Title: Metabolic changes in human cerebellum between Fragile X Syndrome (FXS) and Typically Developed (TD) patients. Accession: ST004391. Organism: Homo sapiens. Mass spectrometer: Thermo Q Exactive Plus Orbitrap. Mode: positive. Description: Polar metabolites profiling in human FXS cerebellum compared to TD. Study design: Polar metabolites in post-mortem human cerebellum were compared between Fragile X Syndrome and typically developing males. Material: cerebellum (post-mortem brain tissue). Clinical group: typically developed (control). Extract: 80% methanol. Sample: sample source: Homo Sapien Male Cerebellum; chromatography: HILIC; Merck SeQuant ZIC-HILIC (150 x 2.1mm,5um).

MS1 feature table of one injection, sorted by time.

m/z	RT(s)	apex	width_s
647.144	626	7.1e4	6
447.039	626	6.5e4	13
158.045	626	6.3e4	10
203.139	626	5.7e4	16
933.457	626	5.2e4	20
365.036	626	5.2e4	12
241.082	626	4.5e4	9
124.087	626	4.5e4	9
363.013	626	4.4e4	6
105.074	626	3.4e4	10
115.954	626	3.1e4	29
391.182	626	3.0e4	6
123.079	626	2.6e4	10
154.123	626	2.5e4	10
277.103	628	2.7e5	10
76.076	628	2.5e5	20
287.087	628	1.9e5	12
830.590	628	1.8e5	9
361.018	628	1.1e5	12
538.168	628	1.1e5	10
664.874	628	8.0e4	19
931.854	628	7.5e4	13
203.159	628	7.3e4	12
102.055	628	6.4e4	16
215.094	628	4.1e4	94
767.238	628	3.9e4	15
298.187	628	3.5e4	9
122.086	628	3.2e4	34
152.107	628	2.8e4	16
403.132	628	2.7e4	9
87.056	628	2.5e4	25
766.699	629	2.7e5	20
84.045	629	2.4e5	13
203.143	629	1.2e5	12
830.339	629	1.1e5	16
349.062	629	7.8e4	13
263.087	629	7.5e4	16
905.915	629	6.8e4	13
305.084	629	5.2e4	6
297.048	629	4.3e4	12
241.180	629	3.9e4	163
171.142	629	3.6e4	16
169.097	629	2.8e4	18
272.676	629	2.8e4	23
112.018	629	2.8e4	35
712.007	631	2.4e5	31
933.655	631	7.0e4	7
931.551	631	4.3e4	10
931.755	631	3.8e4	18
134.118	631	3.2e4	42
290.146	631	2.7e4	6
247.140	632	1.2e5	13
831.006	632	5.7e4	10
158.129	632	5.5e4	18
906.188	632	4.8e4	13
392.287	632	2.5e4	18
304.162	634	7.6e4	10
204.148	635	1.7e5	18
323.206	635	6.8e4	29
276.155	635	5.1e4	12
343.701	635	4.9e4	23
147.055	635	3.2e4	9
126.092	635	2.9e4	31
766.622	637	2.5e5	18
711.935	637	2.4e5	22
712.079	637	2.4e5	28
712.222	637	1.4e5	40
664.674	637	1.1e5	31
242.642	637	9.9e4	13
291.082	637	7.9e4	10
336.140	637	6.0e4	10
134.045	637	5.5e4	10
374.155	637	4.3e4	10
262.092	637	4.1e4	9
143.082	637	3.1e4	25
830.423	638	1.7e5	26
766.468	638	1.6e5	16
767.007	638	1.5e5	9
830.840	638	1.1e5	26
711.793	638	1.0e5	7
320.975	638	7.2e4	13
734.742	638	5.7e4	15
521.067	638	5.1e4	7
357.983	638	3.8e4	10
211.169	638	2.6e4	18
283.019	639	2.9e5	12
830.507	639	2.4e5	10
830.591	639	2.4e5	13
306.095	639	2.3e5	10
766.931	639	1.7e5	31
711.864	639	1.6e5	6
664.539	639	1.1e5	13
543.049	639	5.3e4	6
206.139	639	4.9e4	98
264.666	639	4.6e4	16
349.713	639	4.4e4	23
399.010	639	4.4e4	12
455.960	639	4.4e4	10
124.041	639	4.2e4	144
244.191	639	2.9e4	35
